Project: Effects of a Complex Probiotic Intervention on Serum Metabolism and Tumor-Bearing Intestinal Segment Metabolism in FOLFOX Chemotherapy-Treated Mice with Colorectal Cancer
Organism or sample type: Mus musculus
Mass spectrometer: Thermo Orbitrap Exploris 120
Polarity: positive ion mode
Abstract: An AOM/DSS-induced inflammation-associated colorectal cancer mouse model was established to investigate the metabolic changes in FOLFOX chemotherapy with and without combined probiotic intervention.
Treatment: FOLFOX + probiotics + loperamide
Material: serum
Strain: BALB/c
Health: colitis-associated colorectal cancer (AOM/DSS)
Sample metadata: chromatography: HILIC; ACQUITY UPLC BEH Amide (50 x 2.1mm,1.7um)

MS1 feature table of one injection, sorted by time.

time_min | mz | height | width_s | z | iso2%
3.33 | 90.445 | 9.5e5 | 3 | - | -
3.33 | 906.973 | 9.3e5 | 7 | - | -
3.33 | 99.556 | 8.2e5 | 3 | - | -
3.33 | 555.000 | 8.1e5 | 6 | - | -
3.33 | 102.892 | 7.8e5 | 3 | - | -
3.33 | 81.389 | 6.4e5 | 3 | - | -
3.33 | 146.019 | 6.1e5 | 7 | - | -
3.33 | 72.277 | 5.8e5 | 3 | - | -
3.33 | 76.833 | 5.0e5 | 3 | - | -
3.33 | 556.006 | 4.8e5 | 3 | - | -
3.34 | 1153.993 | 3.4e6 | 4 | 2 | -
3.34 | 1124.969 | 3.1e6 | 5 | - | -
3.34 | 87.220 | 3.1e6 | 5 | - | -
3.34 | 516.986 | 2.9e6 | 7 | - | -
3.34 | 1166.473 | 1.4e6 | 4 | - | -
3.34 | 73.553 | 7.1e5 | 5 | - | -
3.34 | 228.022 | 6.5e5 | 3 | - | -
3.34 | 91.776 | 6.1e5 | 4 | - | -
3.34 | 78.220 | 5.2e5 | 4 | - | -
3.35 | 920.464 | 3.5e6 | 6 | - | -
3.35 | 879.462 | 3.4e6 | 4 | - | -
3.35 | 1083.969 | 3.1e6 | 5 | - | -
3.35 | 1002.468 | 3.0e6 | 5 | - | -
3.35 | 961.466 | 2.8e6 | 6 | - | -
3.35 | 1165.973 | 2.2e6 | 5 | - | -
3.35 | 1084.472 | 1.8e6 | 5 | - | -
3.35 | 1125.474 | 1.5e6 | 5 | - | -
3.35 | 1137.454 | 9.4e5 | 3 | - | -
3.36 | 1136.951 | 3.6e6 | 3 | - | -
3.36 | 1013.947 | 3.3e6 | 3 | - | -
3.36 | 742.967 | 3.1e6 | 7 | - | -
3.36 | 950.964 | 3.1e6 | 7 | 1 | -
3.36 | 850.442 | 3.0e6 | 3 | - | -
3.36 | 498.469 | 2.9e6 | 7 | 2 | -
3.36 | 984.926 | 2.8e6 | 3 | - | -
3.36 | 809.441 | 2.5e6 | 3 | 2 | -
3.36 | 1025.927 | 2.5e6 | 3 | - | -
3.36 | 551.451 | 2.4e6 | 4 | - | -
3.36 | 891.444 | 2.4e6 | 3 | 2 | -
3.36 | 1095.949 | 2.3e6 | 3 | - | -
3.36 | 973.447 | 2.3e6 | 3 | 2 | -
3.36 | 932.445 | 2.2e6 | 3 | - | -
3.36 | 1066.929 | 1.9e6 | 3 | - | -
3.36 | 1014.449 | 1.8e6 | 3 | - | -
3.36 | 645.435 | 1.7e6 | 4 | - | -
3.36 | 1107.930 | 1.7e6 | 4 | - | -
3.36 | 1177.953 | 1.6e6 | 5 | - | -
3.36 | 1055.450 | 1.6e6 | 3 | 2 | -
3.36 | 104.998 | 1.5e6 | 6 | - | -
3.36 | 1096.453 | 1.5e6 | 3 | - | -
3.36 | 824.970 | 1.3e6 | 7 | - | -
3.36 | 1148.930 | 1.1e6 | 5 | - | -
3.36 | 1043.973 | 1.1e6 | 5 | - | -
3.36 | 80.771 | 9.5e5 | 5 | - | -
3.36 | 89.883 | 7.8e5 | 6 | - | -
3.36 | 271.973 | 6.1e5 | 7 | - | -
3.36 | 83.996 | 5.4e5 | 5 | - | -
3.36 | 301.141 | 4.8e5 | 11 | - | -
3.37 | 914.903 | 3.5e6 | 3 | - | -
3.37 | 786.954 | 3.4e6 | 5 | 1 | -
3.37 | 704.950 | 3.2e6 | 4 | 1 | -
3.37 | 943.924 | 3.1e6 | 3 | - | -
3.37 | 727.437 | 2.9e6 | 3 | 2 | -
3.37 | 709.895 | 2.9e6 | 3 | - | -
3.37 | 144.985 | 2.8e6 | 6 | - | -
3.37 | 810.915 | 2.8e6 | 4 | - | -
3.37 | 592.452 | 2.7e6 | 4 | - | -
3.37 | 791.898 | 2.6e6 | 3 | 1 | -
3.37 | 1078.909 | 2.5e6 | 3 | - | -
3.37 | 540.948 | 2.5e6 | 5 | - | -
3.37 | 996.907 | 2.5e6 | 3 | - | -
3.37 | 510.449 | 2.3e6 | 4 | 2 | -
3.37 | 873.901 | 2.2e6 | 3 | 1 | -
3.37 | 821.421 | 2.1e6 | 3 | - | -
3.37 | 955.905 | 2.0e6 | 3 | 1 | -
3.37 | 686.436 | 2.0e6 | 3 | 2 | -
3.37 | 768.439 | 2.0e6 | 5 | 2 | -
3.37 | 1160.913 | 1.8e6 | 3 | - | -
3.37 | 1037.906 | 1.7e6 | 3 | - | -
3.37 | 974.922 | 1.6e6 | 4 | - | -
3.37 | 1008.886 | 1.3e6 | 3 | - | -
3.37 | 604.433 | 1.3e6 | 4 | 2 | -
3.37 | 698.417 | 1.2e6 | 3 | - | -
3.37 | 563.431 | 1.2e6 | 3 | - | -
3.37 | 657.415 | 1.2e6 | 3 | - | -
3.37 | 766.929 | 1.2e6 | 5 | - | -
3.37 | 522.429 | 9.7e5 | 3 | - | -
3.37 | 1026.430 | 9.6e5 | 6 | - | -
3.37 | 616.413 | 9.5e5 | 3 | - | -
3.37 | 71.660 | 9.4e5 | 4 | - | -
3.37 | 870.938 | 9.0e5 | 4 | - | -
3.37 | 481.428 | 8.7e5 | 3 | - | -
3.37 | 952.943 | 8.6e5 | 4 | - | -
3.37 | 892.920 | 8.6e5 | 3 | - | -
3.37 | 575.412 | 7.3e5 | 3 | - | -
3.37 | 469.448 | 7.2e5 | 6 | - | -
3.37 | 344.984 | 6.3e5 | 12 | - | -
3.39 | 602.922 | 3.6e6 | 5 | - | -
3.39 | 544.034 | 3.4e6 | 2 | - | -
3.39 | 574.910 | 3.3e6 | 3 | - | -
